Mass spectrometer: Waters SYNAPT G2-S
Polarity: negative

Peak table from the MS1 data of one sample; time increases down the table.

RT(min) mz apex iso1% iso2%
18.45 287.222 3.8e2 - -
18.45 336.221 3.4e2 - -
18.45 728.587 3.2e2 - -
18.45 817.451 3.2e2 - -
18.45 244.988 2.9e2 - -
18.45 267.234 2.9e2 - -
18.45 653.459 2.7e2 - -
18.45 215.041 2.6e2 - -
18.50 474.266 3.5e2 - -
18.50 710.582 3.4e2 - -
18.50 234.161 3.3e2 - -
18.50 313.197 3.2e2 - -
18.50 117.931 3.0e2 - -
18.50 505.328 3.0e2 - -
18.56 352.278 3.5e2 - -
18.56 378.147 3.2e2 - -
18.56 342.962 3.0e2 - -
18.56 966.579 2.8e2 - -
18.61 655.379 3.7e2 - -
18.61 299.186 3.6e2 - -
18.61 299.147 3.4e2 - -
18.61 275.167 3.3e2 - -
18.61 485.256 2.9e2 - -
18.61 287.148 2.5e2 - -
18.66 131.003 3.8e2 - -
18.66 473.279 3.8e2 - -
18.66 179.044 3.4e2 - -
18.66 461.139 3.2e2 - -
18.66 238.076 2.8e2 - -
18.71 229.148 3.8e2 - -
18.71 243.956 3.5e2 - -
18.71 424.817 3.3e2 - -
18.71 477.304 3.3e2 - -
18.71 399.263 3.1e2 - -
18.71 411.334 2.8e2 - -
18.71 281.139 2.6e2 - -
18.76 569.270 3.4e2 - -
18.76 98.951 3.1e2 - -
18.76 585.330 3.1e2 - -
18.81 395.306 3.9e2 - -
18.81 723.526 3.6e2 - -
18.81 351.176 3.2e2 - -
18.89 237.153 3.6e2 - -
18.89 298.154 3.4e2 - -
18.89 506.314 2.8e2 - -
18.94 132.934 3.6e2 - -
18.94 560.777 3.5e2 - -
18.94 241.112 3.2e2 - -
18.94 183.017 3.0e2 - -
18.99 143.998 3.8e2 - -
18.99 474.264 3.2e2 - -
18.99 641.589 3.2e2 - -
18.99 323.186 3.1e2 - -
18.99 362.187 3.1e2 - -
18.99 362.160 2.9e2 - -
19.04 443.285 3.6e2 - -
19.04 369.120 3.4e2 - -
19.04 167.043 3.2e2 - -
19.04 161.012 2.7e2 - -
19.09 157.910 3.7e2 - -
19.09 299.148 3.3e2 - -
19.09 492.797 3.2e2 - -
19.09 485.258 3.2e2 - -
19.09 244.987 3.1e2 - -
19.09 439.362 3.0e2 - -
19.09 354.841 3.0e2 - -
19.09 415.305 2.7e2 - -
19.14 653.458 3.9e2 - -
19.14 140.020 3.2e2 - -
19.14 519.345 3.2e2 - -
19.14 737.542 3.1e2 - -
19.14 764.718 2.8e2 - -
19.14 365.144 2.8e2 - -
19.14 215.043 2.7e2 - -
19.19 516.307 3.7e2 - -
19.19 323.904 3.5e2 - -
19.19 481.404 3.3e2 - -
19.19 152.045 3.1e2 - -
19.19 267.234 3.0e2 - -
19.24 704.767 4.0e2 - -
19.24 610.527 2.8e2 - -
19.29 584.781 3.9e2 - -
19.29 227.075 2.5e2 - -
19.29 654.755 2.5e2 - -
19.37 570.805 4.0e2 - -
19.37 850.750 3.9e2 - -
19.37 516.801 3.8e2 - -
19.37 652.758 3.7e2 - -
19.37 258.053 3.5e2 - -
19.37 706.764 3.4e2 - -
19.37 866.726 3.4e2 - -
19.37 299.916 3.3e2 - -
19.37 350.938 3.2e2 - -
19.37 254.907 3.2e2 - -
19.37 327.122 3.2e2 - -
19.37 720.741 3.1e2 - -
19.42 392.866 3.7e2 - -
19.42 235.929 3.6e2 - -
19.42 430.910 3.2e2 - -
19.47 582.845 3.8e2 - -
19.47 475.155 3.0e2 - -
19.47 284.928 2.6e2 - -
19.47 257.044 2.5e2 - -
19.47 157.940 2.2e2 - -
19.52 420.891 3.2e2 - -
19.52 116.997 3.0e2 - -
19.52 116.001 2.7e2 - -
19.52 249.980 2.4e2 - -
19.57 145.045 3.8e2 - -
19.57 245.087 2.5e2 - -
19.57 100.937 2.3e2 - -
19.62 249.810 3.5e2 - -
19.62 199.031 2.8e2 - -
19.62 497.312 2.8e2 - -
19.62 232.919 2.6e2 - -
19.62 238.075 2.0e2 - -
19.62 131.023 1.8e2 - -
19.67 290.140 2.5e2 - -
19.67 224.060 1.7e2 - -
19.72 217.116 4.0e2 - -
19.72 966.582 3.7e2 - -
19.72 218.987 3.7e2 - -
19.72 191.954 2.4e2 - -
19.72 171.991 2.0e2 - -
19.72 741.442 1.7e2 - -
